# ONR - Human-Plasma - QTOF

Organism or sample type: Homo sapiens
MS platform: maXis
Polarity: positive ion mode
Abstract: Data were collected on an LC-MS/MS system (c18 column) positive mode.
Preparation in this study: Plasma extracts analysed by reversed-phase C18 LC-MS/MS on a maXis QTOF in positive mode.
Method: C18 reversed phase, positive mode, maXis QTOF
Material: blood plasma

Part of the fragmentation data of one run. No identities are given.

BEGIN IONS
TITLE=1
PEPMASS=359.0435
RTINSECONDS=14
126.973 7
132.002 24
146.018 12
160.034 4
175.045 6
189.061 7
199.991 34
204.024 27
226.007 7
243.033 7
255.033 21
257.049 18
269.048 100
270.052 8
283.028 5
287.056 6
301.037 39
302.042 4
315.054 7
359.044 67
END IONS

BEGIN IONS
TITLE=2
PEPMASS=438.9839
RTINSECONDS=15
80.947 20
82.943 8
135.002 6
138.906 6
140.902 8
164.929 12
198.862 7
199.989 10
206.895 4
207.014 6
255.032 9
261.048 5
323.022 4
337.036 4
381.024 30
403.007 100
404.011 14
END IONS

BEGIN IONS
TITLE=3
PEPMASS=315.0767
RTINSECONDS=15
80.947 2
132.063 1
137.103 1
138.051 1
154.009 2
156.933 1
164.929 1
182.040 22
183.044 1
239.061 3
256.065 1
257.072 14
315.077 100
END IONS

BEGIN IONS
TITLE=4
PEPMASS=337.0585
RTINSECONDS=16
103.983 4
132.001 48
134.017 4
138.050 11
146.016 40
160.033 7
164.026 6
175.043 20
177.059 3
178.006 23
182.039 6
189.060 5
190.005 3
203.039 3
203.074 30
204.022 64
205.025 4
217.054 8
221.048 7
221.085 6
233.047 16
235.064 6
247.062 9
261.042 11
279.053 69
280.055 7
293.068 4
337.059 100
END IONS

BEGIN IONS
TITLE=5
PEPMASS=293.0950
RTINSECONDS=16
86.058 10
88.038 5
102.053 6
114.053 20
132.063 100
133.066 5
160.058 53
END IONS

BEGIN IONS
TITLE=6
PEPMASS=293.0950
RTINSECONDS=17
74.058 4
86.058 13
88.037 6
102.053 6
114.053 21
132.063 100
133.067 5
160.058 46
END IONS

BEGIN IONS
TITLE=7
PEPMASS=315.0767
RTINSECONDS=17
132.063 2
138.051 1
154.008 2
160.059 1
182.040 23
183.043 1
211.065 2
239.061 4
257.072 17
258.075 1
315.077 100
END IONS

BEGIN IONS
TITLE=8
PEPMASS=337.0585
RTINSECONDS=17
132.001 47
134.017 5
138.050 16
146.017 34
160.033 7
174.012 5
175.044 22
178.006 22
189.061 5
203.036 4
203.074 26
204.022 68
205.024 7
213.040 7
217.053 9
221.049 14
221.086 4
231.051 6
233.046 19
235.064 11
247.060 8
261.042 8
271.049 5
279.053 64
280.056 9
289.056 7
317.052 12
337.057 100
END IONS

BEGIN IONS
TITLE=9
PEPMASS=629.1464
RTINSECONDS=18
315.077 10
337.059 100
338.062 12
END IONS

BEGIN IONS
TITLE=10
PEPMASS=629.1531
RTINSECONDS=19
279.054 5
293.100 6
315.080 14
337.061 100
338.067 13
END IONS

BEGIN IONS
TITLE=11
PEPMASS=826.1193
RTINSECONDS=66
146.060 7
188.070 31
189.072 8
205.098 12
206.102 5
249.063 10
622.029 100
623.026 14
END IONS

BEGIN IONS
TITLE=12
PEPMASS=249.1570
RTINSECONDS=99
84.958 9
115.054 5
118.064 51
119.069 8
143.072 7
144.078 16
146.059 100
170.059 13
188.069 31
249.156 6
END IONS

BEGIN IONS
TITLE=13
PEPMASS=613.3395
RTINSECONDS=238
343.961 5
613.338 100
END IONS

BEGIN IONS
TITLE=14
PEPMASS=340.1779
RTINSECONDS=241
186.920 80
295.197 100
END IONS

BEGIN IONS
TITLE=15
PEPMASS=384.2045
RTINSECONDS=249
80.948 18
384.203 100
END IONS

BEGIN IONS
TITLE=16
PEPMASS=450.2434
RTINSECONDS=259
89.058 4
133.086 3
183.076 3
450.243 100
END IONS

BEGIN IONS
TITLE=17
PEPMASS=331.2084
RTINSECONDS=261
227.116 2
243.157 2
255.112 10
329.190 6
331.208 100
END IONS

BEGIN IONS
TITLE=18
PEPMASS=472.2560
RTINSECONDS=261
89.058 3
140.067 3
290.210 6
452.270 2
469.243 4
469.754 3
470.242 2
472.257 100
END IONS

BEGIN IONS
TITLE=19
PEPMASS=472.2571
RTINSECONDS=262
82.944 4
99.987 3
133.086 3
257.111 3
290.215 6
452.268 3
469.253 5
470.213 4
472.256 100
END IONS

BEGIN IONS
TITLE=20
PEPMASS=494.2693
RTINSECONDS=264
133.084 4
320.133 2
332.219 1
350.242 2
491.263 5
491.759 4
492.289 6
494.270 100
END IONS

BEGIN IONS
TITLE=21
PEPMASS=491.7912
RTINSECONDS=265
300.191 100
489.152 87
END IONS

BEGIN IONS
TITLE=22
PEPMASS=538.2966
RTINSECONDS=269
133.085 2
135.006 1
144.076 2
177.110 2
535.292 3
535.794 2
536.284 1
538.297 100
END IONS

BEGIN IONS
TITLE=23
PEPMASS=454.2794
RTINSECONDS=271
262.205 4
272.197 7
290.211 56
291.218 16
308.219 7
309.226 4
436.268 14
454.281 100
END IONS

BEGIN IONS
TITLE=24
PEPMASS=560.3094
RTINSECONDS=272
134.998 2
144.074 2
199.018 3
387.214 5
557.306 2
560.308 100
END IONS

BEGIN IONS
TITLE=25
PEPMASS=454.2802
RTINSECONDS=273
251.083 3
290.212 66
291.216 15
308.225 9
309.222 3
436.271 10
452.263 5
454.281 100
END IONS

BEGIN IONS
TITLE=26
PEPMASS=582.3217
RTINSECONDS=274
89.058 2
133.085 2
579.314 2
580.332 2
582.322 100
END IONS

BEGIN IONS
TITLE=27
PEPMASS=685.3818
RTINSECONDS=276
133.084 4
288.913 5
685.379 100
END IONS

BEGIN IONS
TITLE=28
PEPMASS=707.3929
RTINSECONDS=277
644.007 8
645.016 5
704.391 9
704.898 5
707.393 100
END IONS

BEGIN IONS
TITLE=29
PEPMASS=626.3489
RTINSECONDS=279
541.012 14
622.029 5
623.032 100
624.035 24
626.352 19
END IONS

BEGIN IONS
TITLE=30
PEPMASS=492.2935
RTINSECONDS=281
328.229 7
346.240 6
474.281 6
475.291 5
490.273 5
492.296 100
END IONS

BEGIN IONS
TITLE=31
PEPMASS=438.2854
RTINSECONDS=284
214.915 5
274.216 60
275.217 8
276.224 4
292.226 18
418.268 5
438.286 100
END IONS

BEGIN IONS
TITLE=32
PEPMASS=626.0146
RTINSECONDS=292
540.005 4
541.009 13
622.031 11
623.032 100
624.034 19
626.013 7
END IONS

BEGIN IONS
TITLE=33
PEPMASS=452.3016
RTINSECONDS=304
80.948 6
142.938 9
288.232 44
306.244 21
307.253 7
452.302 100
END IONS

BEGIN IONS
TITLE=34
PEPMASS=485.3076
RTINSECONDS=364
483.293 18
485.307 100
END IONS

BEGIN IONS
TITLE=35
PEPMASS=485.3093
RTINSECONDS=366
482.271 2
483.293 12
485.307 100
END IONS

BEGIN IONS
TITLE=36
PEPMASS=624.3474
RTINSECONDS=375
255.210 10
477.992 4
540.007 11
558.016 4
622.029 100
END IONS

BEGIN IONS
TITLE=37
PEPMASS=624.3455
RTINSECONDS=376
540.006 11
558.015 4
622.029 100
END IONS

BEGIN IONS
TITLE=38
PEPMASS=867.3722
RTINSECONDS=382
140.066 4
437.185 11
438.195 5
453.168 100
454.171 27
455.172 18
END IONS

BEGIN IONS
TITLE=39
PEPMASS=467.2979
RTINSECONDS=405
465.284 23
467.296 100
END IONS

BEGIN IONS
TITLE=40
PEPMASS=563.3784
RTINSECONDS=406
563.378 100
END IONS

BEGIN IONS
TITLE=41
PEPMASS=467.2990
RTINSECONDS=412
194.940 3
465.191 3
465.286 28
467.298 100
END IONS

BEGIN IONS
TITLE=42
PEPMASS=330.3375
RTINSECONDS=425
88.075 7
102.092 5
106.083 7
312.325 10
313.329 6
330.338 100
END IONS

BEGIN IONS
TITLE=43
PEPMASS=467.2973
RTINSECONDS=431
465.274 5
467.300 100
END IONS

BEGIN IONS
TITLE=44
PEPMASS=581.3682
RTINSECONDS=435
467.309 5
579.422 5
581.364 100
END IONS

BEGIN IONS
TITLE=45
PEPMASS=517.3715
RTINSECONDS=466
440.225 3
446.229 13
447.238 3
517.370 100
END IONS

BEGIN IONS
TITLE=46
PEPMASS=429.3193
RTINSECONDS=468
311.299 14
429.320 100
END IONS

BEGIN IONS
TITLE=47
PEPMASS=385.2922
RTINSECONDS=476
324.324 13
355.224 4
385.291 100
END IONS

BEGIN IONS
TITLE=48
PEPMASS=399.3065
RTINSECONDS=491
311.295 15
343.225 4
399.307 100
END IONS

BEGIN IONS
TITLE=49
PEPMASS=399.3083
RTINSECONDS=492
80.945 4
217.099 4
283.260 4
311.304 13
343.225 3
399.308 100
END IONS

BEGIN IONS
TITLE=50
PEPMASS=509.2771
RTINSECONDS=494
80.945 4
339.253 17
451.304 3
453.214 12
507.360 5
509.280 100
END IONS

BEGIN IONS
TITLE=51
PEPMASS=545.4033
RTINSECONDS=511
545.320 3
545.404 100
END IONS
